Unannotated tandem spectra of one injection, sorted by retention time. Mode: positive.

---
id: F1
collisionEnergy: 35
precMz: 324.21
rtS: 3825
mass_to_charge: [212.08, 268.13, 306.24]
intensity: [4, 100, 2]

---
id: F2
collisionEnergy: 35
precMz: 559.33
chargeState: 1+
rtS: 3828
mass_to_charge: [487.64, 496.88, 505.05, 506.28, 515.64, 522.62, 523.30, 524.30, 541.42, 542.31, 543.08]
intensity: [2, 2, 7, 14, 2, 2, 11, 53, 53, 100, 4]

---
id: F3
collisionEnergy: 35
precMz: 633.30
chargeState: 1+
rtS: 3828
mass_to_charge: [446.35, 535.19, 545.41, 551.20, 552.82, 575.21, 587.13, 589.30, 590.38, 597.20, 600.91, 614.63, 615.35]
intensity: [2, 3, 3, 3, 4, 5, 7, 19, 5, 7, 2, 8, 100]

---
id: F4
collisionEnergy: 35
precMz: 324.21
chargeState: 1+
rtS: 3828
mass_to_charge: [212.06, 268.11]
intensity: [3, 100]

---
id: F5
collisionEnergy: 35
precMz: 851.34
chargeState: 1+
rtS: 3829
mass_to_charge: [671.37, 689.29, 807.20, 832.35]
intensity: [9, 100, 2, 3]

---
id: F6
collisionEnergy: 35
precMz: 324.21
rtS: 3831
mass_to_charge: [212.01, 268.14, 306.25]
intensity: [3, 100, 2]

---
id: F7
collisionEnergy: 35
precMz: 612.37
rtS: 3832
mass_to_charge: [392.19, 396.29, 452.17, 509.38, 536.98, 559.02, 566.25, 568.84, 577.17, 580.03, 581.17, 594.17, 595.24, 603.54]
intensity: [20, 12, 14, 10, 14, 17, 11, 20, 13, 19, 18, 100, 33, 31]

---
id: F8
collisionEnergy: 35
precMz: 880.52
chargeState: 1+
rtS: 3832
mass_to_charge: [700.51, 718.47, 862.02, 862.63]
intensity: [7, 100, 2, 16]

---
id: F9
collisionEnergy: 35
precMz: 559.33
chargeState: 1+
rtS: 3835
mass_to_charge: [486.85, 488.42, 505.38, 506.28, 516.15, 523.41, 524.31, 527.67, 541.32, 542.35, 550.80]
intensity: [2, 4, 5, 9, 2, 20, 56, 2, 35, 100, 2]

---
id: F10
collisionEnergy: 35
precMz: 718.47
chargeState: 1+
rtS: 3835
mass_to_charge: [338.19, 378.37, 412.22, 422.32, 440.16, 458.41, 620.44, 627.59, 672.44, 673.36, 674.50, 682.44, 700.50, 701.38]
intensity: [3, 4, 5, 4, 9, 4, 5, 10, 19, 3, 4, 3, 100, 4]

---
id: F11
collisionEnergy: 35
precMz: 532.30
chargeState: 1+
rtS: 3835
mass_to_charge: [184.02, 271.16, 371.38, 419.29, 444.40, 456.58, 465.36, 487.91, 488.93, 510.20, 514.33, 515.35, 523.15]
intensity: [53, 3, 3, 2, 3, 3, 2, 2, 2, 2, 100, 3, 2]

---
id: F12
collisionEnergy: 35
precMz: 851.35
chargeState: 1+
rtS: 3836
mass_to_charge: [671.35, 689.33]
intensity: [10, 100]

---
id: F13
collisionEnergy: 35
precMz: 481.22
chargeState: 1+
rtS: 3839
mass_to_charge: [158.89, 307.21, 334.95, 367.52, 383.18, 407.22, 418.89, 421.43, 423.52, 431.70, 435.96, 440.35, 463.09, 472.30]
intensity: [3, 3, 3, 3, 100, 3, 3, 3, 4, 4, 3, 3, 9, 3]

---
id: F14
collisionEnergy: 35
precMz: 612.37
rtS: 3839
mass_to_charge: [328.34, 357.03, 463.24, 493.72, 514.10, 527.26, 548.40, 575.99, 577.18, 581.65, 584.07, 594.14, 595.05, 612.17]
intensity: [8, 14, 12, 10, 14, 7, 6, 9, 14, 7, 13, 100, 21, 7]

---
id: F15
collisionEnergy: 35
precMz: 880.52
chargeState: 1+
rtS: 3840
mass_to_charge: [700.51, 709.52, 716.63, 718.47, 800.60, 836.53, 862.52]
intensity: [8, 3, 3, 100, 3, 2, 16]

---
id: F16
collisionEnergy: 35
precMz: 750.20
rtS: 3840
mass_to_charge: [349.37, 421.43, 424.49, 457.25, 633.40, 634.60, 652.26, 691.65, 722.61, 727.37, 728.22, 731.38, 732.38, 738.42]
intensity: [16, 28, 32, 18, 30, 40, 26, 24, 60, 16, 19, 100, 43, 20]

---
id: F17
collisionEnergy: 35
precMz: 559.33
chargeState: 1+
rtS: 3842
mass_to_charge: [487.26, 505.23, 523.31, 541.21]
intensity: [3, 12, 61, 100]

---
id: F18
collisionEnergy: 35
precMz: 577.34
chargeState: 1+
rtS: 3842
mass_to_charge: [284.80, 377.36, 462.34, 479.49, 496.00, 505.09, 516.02, 523.28, 528.42, 531.37, 532.43, 533.42, 541.22, 559.13]
intensity: [4, 5, 5, 7, 5, 4, 4, 28, 5, 4, 5, 4, 30, 100]

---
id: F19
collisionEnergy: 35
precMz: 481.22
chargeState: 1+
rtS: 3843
mass_to_charge: [217.01, 221.14, 243.02, 308.99, 322.14, 333.40, 340.61, 383.27, 423.18, 434.96, 437.49, 462.36, 463.32, 464.13]
intensity: [3, 3, 7, 4, 3, 3, 4, 100, 3, 3, 3, 4, 9, 3]

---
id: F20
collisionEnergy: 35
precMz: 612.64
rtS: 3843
mass_to_charge: [283.81, 444.25, 450.46, 465.21, 513.81, 558.99, 576.10, 576.88, 577.57, 581.08, 585.23, 594.22, 595.15, 597.02]
intensity: [9, 7, 20, 12, 8, 29, 8, 38, 7, 9, 12, 100, 28, 7]

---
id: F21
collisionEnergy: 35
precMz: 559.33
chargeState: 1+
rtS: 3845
mass_to_charge: [487.31, 505.34, 523.26, 541.20]
intensity: [2, 14, 53, 100]

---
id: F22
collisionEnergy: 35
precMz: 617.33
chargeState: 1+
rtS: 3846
mass_to_charge: [441.32, 485.37, 519.31, 529.34, 543.38, 559.45, 573.35, 574.42, 581.38, 599.38, 600.41]
intensity: [4, 12, 4, 25, 3, 7, 100, 16, 10, 83, 2]

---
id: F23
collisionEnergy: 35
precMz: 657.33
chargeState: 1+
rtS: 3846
mass_to_charge: [204.03, 219.04, 220.10, 275.21, 291.26, 437.29, 454.38, 477.46, 493.30, 495.34, 511.32, 638.75, 639.41, 640.35]
intensity: [30, 24, 26, 70, 57, 13, 10, 13, 65, 67, 100, 10, 32, 21]

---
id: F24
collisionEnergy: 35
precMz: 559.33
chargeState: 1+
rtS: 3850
mass_to_charge: [505.38, 523.26, 541.29]
intensity: [15, 58, 100]

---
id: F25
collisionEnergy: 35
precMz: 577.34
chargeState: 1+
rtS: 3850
mass_to_charge: [303.82, 409.25, 462.74, 464.35, 473.79, 479.41, 500.11, 522.88, 523.48, 541.25, 555.91, 558.44, 559.24, 565.01]
intensity: [9, 11, 10, 9, 11, 10, 8, 9, 29, 53, 10, 32, 100, 11]

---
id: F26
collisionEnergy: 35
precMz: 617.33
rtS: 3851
mass_to_charge: [485.26, 486.32, 519.36, 529.30, 530.49, 559.40, 573.36, 574.37, 575.37, 581.37, 599.39]
intensity: [12, 2, 3, 23, 4, 5, 100, 20, 2, 8, 66]

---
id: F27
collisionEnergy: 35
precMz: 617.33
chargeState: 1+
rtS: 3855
mass_to_charge: [441.35, 485.33, 519.38, 529.34, 530.32, 559.42, 573.34, 574.34, 575.47, 581.33, 599.34]
intensity: [4, 11, 2, 24, 4, 4, 100, 19, 2, 11, 75]

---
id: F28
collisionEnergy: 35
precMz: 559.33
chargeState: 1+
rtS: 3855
mass_to_charge: [398.90, 487.30, 505.35, 506.33, 523.33, 524.39, 541.36, 542.29]
intensity: [2, 3, 8, 20, 25, 58, 59, 100]

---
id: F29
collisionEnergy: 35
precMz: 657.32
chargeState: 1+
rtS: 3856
mass_to_charge: [203.11, 204.12, 219.08, 220.16, 275.20, 291.11, 437.41, 454.20, 493.30, 495.26, 511.38, 620.93, 639.32, 640.47]
intensity: [8, 26, 12, 21, 41, 32, 12, 6, 46, 49, 100, 7, 22, 13]

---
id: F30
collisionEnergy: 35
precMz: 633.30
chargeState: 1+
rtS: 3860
mass_to_charge: [329.26, 545.07, 589.22, 590.26, 597.33, 600.99, 606.36, 615.30]
intensity: [2, 3, 21, 6, 4, 4, 4, 100]

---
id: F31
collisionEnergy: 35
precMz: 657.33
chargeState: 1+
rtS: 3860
mass_to_charge: [202.92, 204.12, 219.05, 220.07, 275.20, 291.16, 437.28, 454.23, 477.17, 493.38, 495.38, 511.28, 639.45, 640.34]
intensity: [7, 21, 9, 14, 51, 33, 14, 11, 5, 53, 40, 100, 18, 9]

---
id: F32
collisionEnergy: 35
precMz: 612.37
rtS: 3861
mass_to_charge: [222.99, 313.43, 424.20, 514.62, 542.96, 576.26, 577.24, 580.12, 584.94, 592.72, 594.15, 595.33, 600.67, 602.87]
intensity: [11, 11, 13, 10, 11, 47, 14, 13, 25, 15, 100, 20, 13, 23]

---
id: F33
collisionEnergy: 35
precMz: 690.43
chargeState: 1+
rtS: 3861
mass_to_charge: [307.14, 338.23, 366.28, 384.30, 412.46, 440.22, 458.28, 599.58, 626.40, 644.42, 646.44, 654.42, 672.42, 673.52]
intensity: [5, 5, 3, 5, 3, 6, 5, 8, 3, 20, 5, 2, 100, 6]

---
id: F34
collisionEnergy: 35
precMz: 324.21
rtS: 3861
mass_to_charge: [211.95, 268.09]
intensity: [3, 100]

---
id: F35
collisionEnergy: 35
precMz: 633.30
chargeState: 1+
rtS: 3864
mass_to_charge: [470.06, 501.32, 535.39, 545.52, 556.57, 575.50, 589.25, 590.31, 591.58, 597.20, 605.74, 615.26]
intensity: [2, 6, 3, 6, 2, 2, 35, 8, 4, 7, 3, 100]

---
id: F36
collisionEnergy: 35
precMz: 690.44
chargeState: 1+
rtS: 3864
mass_to_charge: [307.25, 320.28, 338.33, 384.25, 412.42, 440.34, 458.31, 528.19, 599.57, 626.48, 644.46, 654.31, 672.48, 673.48]
intensity: [4, 2, 4, 7, 3, 3, 6, 3, 9, 5, 14, 2, 100, 3]

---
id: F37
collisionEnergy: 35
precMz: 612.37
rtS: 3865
mass_to_charge: [323.53, 391.00, 453.79, 508.20, 513.47, 525.76, 531.09, 531.78, 559.28, 576.15, 593.81, 594.44, 595.45, 603.38]
intensity: [26, 44, 100, 29, 50, 42, 35, 45, 31, 44, 86, 84, 84, 27]

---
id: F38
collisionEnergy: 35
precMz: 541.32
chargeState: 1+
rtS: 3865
mass_to_charge: [411.39, 469.52, 487.45, 497.33, 505.38, 523.34]
intensity: [2, 2, 6, 4, 36, 100]

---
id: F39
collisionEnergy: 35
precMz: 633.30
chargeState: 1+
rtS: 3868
mass_to_charge: [351.21, 535.39, 545.30, 589.30, 590.41, 597.29, 610.78, 615.36]
intensity: [2, 2, 3, 35, 5, 6, 3, 100]

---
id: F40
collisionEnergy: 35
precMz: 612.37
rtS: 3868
mass_to_charge: [385.86, 443.19, 444.60, 520.27, 524.23, 548.89, 571.65, 576.37, 580.56, 584.52, 593.85, 594.64, 595.47, 603.11]
intensity: [12, 12, 11, 10, 12, 13, 11, 39, 14, 9, 100, 85, 18, 46]

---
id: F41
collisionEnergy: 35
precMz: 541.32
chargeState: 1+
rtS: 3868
mass_to_charge: [411.29, 461.20, 469.35, 487.40, 495.34, 497.31, 505.41, 523.32]
intensity: [3, 3, 4, 6, 4, 6, 43, 100]

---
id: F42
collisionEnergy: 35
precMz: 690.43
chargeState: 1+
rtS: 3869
mass_to_charge: [307.25, 338.19, 378.40, 384.36, 412.29, 440.32, 458.44, 528.30, 599.47, 626.49, 644.48, 654.44, 672.44, 673.48]
intensity: [6, 3, 2, 7, 4, 5, 7, 2, 8, 5, 21, 3, 100, 6]

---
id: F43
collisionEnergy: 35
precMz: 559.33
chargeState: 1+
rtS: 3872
mass_to_charge: [487.38, 505.31, 523.38, 541.20]
intensity: [3, 13, 63, 100]

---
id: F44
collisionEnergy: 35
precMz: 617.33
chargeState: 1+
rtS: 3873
mass_to_charge: [442.36, 485.27, 486.38, 529.32, 530.32, 544.13, 559.45, 560.46, 573.39, 574.35, 575.46, 582.39, 599.51, 600.47]
intensity: [3, 6, 13, 13, 27, 3, 3, 4, 48, 100, 18, 8, 8, 44]

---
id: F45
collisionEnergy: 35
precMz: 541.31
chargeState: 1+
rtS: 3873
mass_to_charge: [429.23, 487.38, 497.34, 505.40, 523.29, 524.36]
intensity: [2, 8, 6, 40, 100, 2]

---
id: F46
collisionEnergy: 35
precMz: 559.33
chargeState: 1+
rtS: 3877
mass_to_charge: [487.28, 505.34, 523.29, 541.18]
intensity: [2, 11, 59, 100]

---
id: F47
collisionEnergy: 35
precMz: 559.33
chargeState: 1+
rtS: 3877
mass_to_charge: [487.33, 505.33, 506.25, 523.29, 524.34, 541.27, 542.35]
intensity: [3, 15, 10, 52, 40, 100, 55]

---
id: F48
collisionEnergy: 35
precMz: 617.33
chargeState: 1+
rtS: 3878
mass_to_charge: [441.32, 485.31, 529.38, 530.33, 543.31, 559.32, 573.37, 574.37, 581.38, 599.33]
intensity: [3, 12, 26, 2, 2, 2, 100, 13, 8, 27]

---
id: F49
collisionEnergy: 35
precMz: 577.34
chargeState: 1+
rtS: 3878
mass_to_charge: [451.79, 487.15, 492.72, 496.90, 522.65, 523.58, 533.33, 541.36, 544.47, 558.23, 559.11, 559.72, 564.97, 568.56]
intensity: [6, 8, 5, 7, 10, 10, 7, 55, 6, 5, 100, 7, 5, 5]

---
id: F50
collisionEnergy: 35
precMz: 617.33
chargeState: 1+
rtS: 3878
mass_to_charge: [485.30, 486.38, 529.31, 530.32, 573.39, 574.37, 575.38, 576.47, 581.35, 582.37, 599.61, 600.38]
intensity: [6, 10, 12, 20, 44, 100, 11, 2, 3, 9, 6, 24]

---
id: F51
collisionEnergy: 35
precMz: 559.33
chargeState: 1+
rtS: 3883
mass_to_charge: [505.41, 523.27, 541.20]
intensity: [11, 61, 100]

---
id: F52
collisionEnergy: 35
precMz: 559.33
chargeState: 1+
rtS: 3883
mass_to_charge: [487.26, 505.28, 506.33, 523.29, 524.30, 541.19, 542.25]
intensity: [2, 15, 7, 53, 31, 100, 44]

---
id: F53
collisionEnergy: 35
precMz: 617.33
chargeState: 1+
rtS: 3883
mass_to_charge: [485.27, 486.43, 529.33, 530.45, 559.28, 573.36, 574.33, 581.42, 599.36]
intensity: [10, 2, 26, 2, 2, 100, 15, 8, 19]

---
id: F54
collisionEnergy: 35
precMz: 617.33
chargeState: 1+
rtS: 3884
mass_to_charge: [485.36, 486.35, 529.33, 530.33, 531.46, 560.51, 573.33, 574.36, 575.42, 576.43, 582.40, 599.58, 600.48]
intensity: [8, 9, 10, 22, 2, 3, 46, 100, 15, 2, 9, 6, 20]

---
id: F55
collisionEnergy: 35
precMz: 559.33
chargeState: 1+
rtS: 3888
mass_to_charge: [487.42, 505.31, 506.32, 523.36, 524.31, 541.25, 542.33]
intensity: [4, 11, 7, 54, 27, 100, 39]

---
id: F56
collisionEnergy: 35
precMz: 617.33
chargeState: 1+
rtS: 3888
mass_to_charge: [441.35, 485.37, 529.34, 530.46, 573.37, 574.33, 581.32, 599.33]
intensity: [3, 11, 29, 3, 100, 14, 7, 19]

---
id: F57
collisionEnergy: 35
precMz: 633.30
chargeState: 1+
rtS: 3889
mass_to_charge: [501.29, 515.48, 535.28, 545.34, 559.22, 575.46, 589.30, 590.34, 591.46, 597.27, 615.29, 616.27]
intensity: [6, 2, 5, 11, 5, 4, 100, 20, 4, 21, 96, 6]

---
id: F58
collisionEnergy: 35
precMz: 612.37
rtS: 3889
mass_to_charge: [515.43, 523.42, 537.21, 538.40, 539.29, 559.15, 568.17, 570.70, 576.55, 580.26, 585.06, 594.27, 595.35, 603.14]
intensity: [19, 13, 18, 14, 14, 26, 13, 21, 51, 24, 16, 100, 40, 35]

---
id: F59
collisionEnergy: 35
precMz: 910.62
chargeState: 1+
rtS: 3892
mass_to_charge: [316.33, 379.19, 461.34, 505.37, 523.34, 541.26, 559.18, 873.91, 874.58, 892.36, 893.95]
intensity: [20, 2, 2, 39, 93, 100, 35, 5, 2, 12, 2]

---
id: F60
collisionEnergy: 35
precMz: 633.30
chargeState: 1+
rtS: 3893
mass_to_charge: [200.70, 394.06, 501.21, 535.36, 545.25, 559.56, 575.16, 589.27, 590.28, 592.87, 597.25, 598.24, 614.83, 615.45]
intensity: [2, 3, 8, 11, 6, 3, 6, 100, 13, 3, 20, 3, 10, 63]

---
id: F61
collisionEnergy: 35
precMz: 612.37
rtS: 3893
mass_to_charge: [281.25, 514.48, 532.20, 548.03, 559.15, 563.85, 573.87, 576.65, 581.38, 584.39, 589.69, 594.21, 595.28, 603.25]
intensity: [17, 21, 17, 17, 59, 18, 32, 53, 15, 31, 34, 100, 33, 25]

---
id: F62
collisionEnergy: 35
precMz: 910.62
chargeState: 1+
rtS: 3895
mass_to_charge: [316.29, 469.53, 487.22, 497.36, 505.33, 521.97, 523.36, 539.38, 540.65, 541.36, 559.17, 748.48, 892.16]
intensity: [13, 2, 12, 4, 27, 2, 100, 2, 5, 68, 34, 3, 14]

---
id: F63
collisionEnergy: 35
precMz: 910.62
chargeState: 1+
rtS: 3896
mass_to_charge: [316.17, 317.22, 487.50, 505.28, 506.30, 523.22, 524.39, 541.23, 542.27, 559.22, 560.24, 749.36, 892.28, 893.17]
intensity: [31, 25, 6, 34, 31, 72, 100, 61, 78, 35, 29, 11, 12, 22]

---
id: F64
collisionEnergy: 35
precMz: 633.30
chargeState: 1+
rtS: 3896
mass_to_charge: [498.70, 501.37, 509.20, 535.27, 545.22, 549.43, 575.37, 589.30, 590.54, 597.25, 614.34, 615.35, 616.34, 623.83]
intensity: [4, 4, 8, 6, 8, 5, 9, 100, 11, 9, 5, 77, 5, 4]

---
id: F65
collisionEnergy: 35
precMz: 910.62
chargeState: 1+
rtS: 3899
mass_to_charge: [316.30, 497.32, 505.40, 523.36, 541.29, 558.67, 559.27, 748.61, 866.48, 874.23, 892.08]
intensity: [22, 3, 31, 100, 65, 3, 24, 2, 3, 3, 15]

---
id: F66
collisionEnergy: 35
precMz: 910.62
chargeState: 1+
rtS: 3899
mass_to_charge: [316.23, 317.27, 487.19, 505.20, 506.31, 523.28, 524.36, 541.26, 542.28, 559.49, 560.39, 874.75, 892.42, 893.21]
intensity: [30, 14, 8, 43, 41, 100, 93, 80, 61, 57, 9, 19, 9, 17]

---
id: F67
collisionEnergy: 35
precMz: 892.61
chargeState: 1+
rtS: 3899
mass_to_charge: [316.28, 429.54, 487.45, 505.26, 523.41, 541.28, 559.34, 577.46, 730.49, 874.50]
intensity: [29, 3, 10, 33, 100, 89, 42, 7, 11, 11]

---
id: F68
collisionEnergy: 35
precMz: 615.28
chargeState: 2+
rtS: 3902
mass_to_charge: [434.23, 448.25, 474.27, 492.08, 557.36, 571.16, 597.17]
intensity: [5, 6, 3, 2, 5, 64, 100]

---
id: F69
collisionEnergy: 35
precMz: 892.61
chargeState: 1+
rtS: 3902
mass_to_charge: [280.57, 316.34, 469.50, 487.46, 505.39, 523.35, 541.21, 559.23, 577.13, 730.61, 789.53, 835.77, 869.38, 874.21]
intensity: [3, 35, 2, 10, 39, 100, 84, 47, 4, 10, 3, 3, 3, 7]

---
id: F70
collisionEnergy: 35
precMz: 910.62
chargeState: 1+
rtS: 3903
mass_to_charge: [316.36, 505.68, 506.38, 523.33, 524.30, 541.40, 542.35, 559.16, 560.44, 618.47, 649.97, 780.62, 867.67, 893.44]
intensity: [69, 19, 46, 100, 71, 48, 54, 21, 32, 15, 13, 11, 14, 49]

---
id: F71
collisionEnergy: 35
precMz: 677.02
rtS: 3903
mass_to_charge: [316.26, 498.40, 557.15, 558.34, 559.36, 617.39, 618.43, 643.76, 644.49, 645.35, 646.32, 647.30, 658.31, 659.33]
intensity: [6, 3, 2, 5, 2, 8, 4, 3, 42, 100, 58, 13, 85, 51]

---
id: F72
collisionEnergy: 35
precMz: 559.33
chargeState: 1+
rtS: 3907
mass_to_charge: [505.43, 523.27, 541.18]
intensity: [13, 68, 100]

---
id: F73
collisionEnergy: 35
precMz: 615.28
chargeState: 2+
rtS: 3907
mass_to_charge: [448.22, 529.33, 557.39, 571.16, 597.20]
intensity: [6, 2, 5, 59, 100]

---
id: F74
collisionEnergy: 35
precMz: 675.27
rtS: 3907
mass_to_charge: [557.39, 616.31, 617.24, 629.94, 643.26, 644.28, 645.32, 646.43, 657.27, 658.41]
intensity: [3, 9, 2, 2, 36, 97, 45, 4, 100, 22]

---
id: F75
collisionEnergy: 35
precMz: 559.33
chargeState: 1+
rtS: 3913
mass_to_charge: [505.41, 523.35, 541.19]
intensity: [14, 60, 100]

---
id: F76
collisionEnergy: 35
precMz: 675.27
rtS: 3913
mass_to_charge: [497.23, 556.53, 557.31, 616.24, 617.33, 628.54, 643.35, 644.32, 645.31, 646.38, 656.59, 657.36, 658.43]
intensity: [4, 3, 5, 7, 3, 2, 43, 89, 50, 5, 11, 100, 25]

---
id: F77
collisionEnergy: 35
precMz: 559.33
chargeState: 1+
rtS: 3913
mass_to_charge: [478.96, 488.33, 505.26, 506.28, 523.40, 524.42, 537.24, 541.44, 542.25]
intensity: [3, 2, 6, 15, 19, 72, 3, 58, 100]

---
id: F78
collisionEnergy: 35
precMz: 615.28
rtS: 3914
mass_to_charge: [434.29, 448.31, 474.02, 529.42, 557.36, 571.16, 579.37, 597.26]
intensity: [4, 6, 3, 4, 14, 64, 3, 100]

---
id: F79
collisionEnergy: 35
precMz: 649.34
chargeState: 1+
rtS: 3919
mass_to_charge: [317.40, 481.64, 487.20, 523.56, 551.19, 561.34, 590.03, 591.32, 603.45, 604.08, 613.52, 617.08, 631.03, 631.66]
intensity: [42, 15, 47, 44, 27, 19, 27, 16, 19, 13, 50, 20, 100, 53]

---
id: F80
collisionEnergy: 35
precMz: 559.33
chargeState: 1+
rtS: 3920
mass_to_charge: [505.37, 523.29, 540.80, 541.41]
intensity: [13, 81, 31, 100]

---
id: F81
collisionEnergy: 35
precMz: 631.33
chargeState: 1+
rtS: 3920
mass_to_charge: [215.02, 233.26, 305.20, 307.28, 323.14, 341.27, 349.19, 359.28, 415.32, 433.34, 451.30, 469.36, 587.05, 613.40]
intensity: [20, 13, 18, 53, 26, 13, 24, 15, 74, 66, 100, 30, 21, 22]

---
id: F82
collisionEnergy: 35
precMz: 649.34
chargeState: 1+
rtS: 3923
mass_to_charge: [324.92, 469.27, 476.97, 487.35, 523.47, 551.54, 600.42, 602.89, 613.03, 617.35, 621.65, 630.66, 631.56, 634.32]
intensity: [48, 42, 53, 25, 31, 28, 25, 29, 86, 25, 67, 75, 100, 51]

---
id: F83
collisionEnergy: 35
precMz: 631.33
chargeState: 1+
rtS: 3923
mass_to_charge: [215.12, 233.22, 305.24, 307.18, 323.30, 341.29, 349.21, 391.17, 397.28, 415.35, 433.27, 451.33, 469.29, 613.43]
intensity: [16, 13, 12, 52, 26, 24, 32, 11, 10, 68, 57, 100, 28, 15]

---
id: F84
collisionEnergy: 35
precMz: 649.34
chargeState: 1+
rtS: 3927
mass_to_charge: [341.28, 406.58, 494.20, 523.52, 533.30, 541.47, 551.34, 560.76, 567.02, 568.23, 584.05, 589.19, 613.54, 631.41]
intensity: [15, 14, 12, 19, 27, 12, 25, 24, 12, 12, 14, 17, 19, 100]

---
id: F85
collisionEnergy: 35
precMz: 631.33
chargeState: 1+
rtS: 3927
mass_to_charge: [215.08, 233.19, 307.27, 323.25, 341.31, 349.18, 359.31, 391.35, 397.21, 415.36, 433.31, 451.20, 469.19, 613.30]
intensity: [25, 22, 67, 21, 26, 23, 16, 21, 15, 89, 53, 100, 32, 22]

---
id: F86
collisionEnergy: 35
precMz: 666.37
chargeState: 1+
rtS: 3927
mass_to_charge: [216.02, 308.20, 325.11, 326.15, 470.19, 485.30, 487.04, 487.86, 525.25, 613.51, 631.38, 632.29, 649.11, 649.83]
intensity: [22, 13, 15, 31, 100, 12, 17, 21, 12, 13, 28, 26, 56, 67]

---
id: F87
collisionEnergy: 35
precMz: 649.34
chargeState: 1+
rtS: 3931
mass_to_charge: [273.98, 294.25, 481.74, 488.15, 517.14, 533.13, 542.59, 568.76, 570.15, 577.46, 607.60, 614.43, 632.51, 641.19]
intensity: [10, 17, 13, 14, 16, 10, 28, 12, 23, 11, 10, 54, 100, 17]

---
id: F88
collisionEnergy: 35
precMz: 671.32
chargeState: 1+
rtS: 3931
mass_to_charge: [245.07, 275.10, 305.19, 347.11, 348.12, 365.10, 366.14, 421.19, 509.31, 510.27]
intensity: [4, 3, 4, 20, 2, 42, 3, 23, 100, 23]

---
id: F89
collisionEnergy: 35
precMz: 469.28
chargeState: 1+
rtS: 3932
mass_to_charge: [149.09, 173.05, 213.07, 215.12, 233.19, 287.14, 305.26, 307.24, 323.25, 341.20, 359.17, 415.32, 433.38, 451.22]
intensity: [10, 10, 12, 38, 22, 9, 9, 100, 18, 24, 10, 32, 32, 58]

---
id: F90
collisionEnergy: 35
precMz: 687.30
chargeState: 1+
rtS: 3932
mass_to_charge: [455.21, 467.56, 493.30, 511.26, 541.31, 589.36, 605.26, 624.50, 629.73, 642.50, 650.55, 651.37, 668.26, 669.42]
intensity: [23, 19, 38, 39, 21, 27, 15, 16, 31, 17, 42, 17, 100, 89]

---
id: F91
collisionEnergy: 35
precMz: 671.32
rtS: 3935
mass_to_charge: [245.11, 275.02, 305.17, 347.10, 365.11, 366.24, 421.16, 422.33, 509.31, 510.39, 653.47]
intensity: [4, 3, 4, 25, 39, 4, 19, 2, 100, 19, 2]

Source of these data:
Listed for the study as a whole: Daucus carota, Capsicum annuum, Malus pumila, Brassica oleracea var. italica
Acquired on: LTQ-FT (Thermo Fisher Scientific)
Run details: tissue: stalk and floret; organism: Brassica oleracea var. italica; isolate: KDRI2022_SE62_KP002
Study: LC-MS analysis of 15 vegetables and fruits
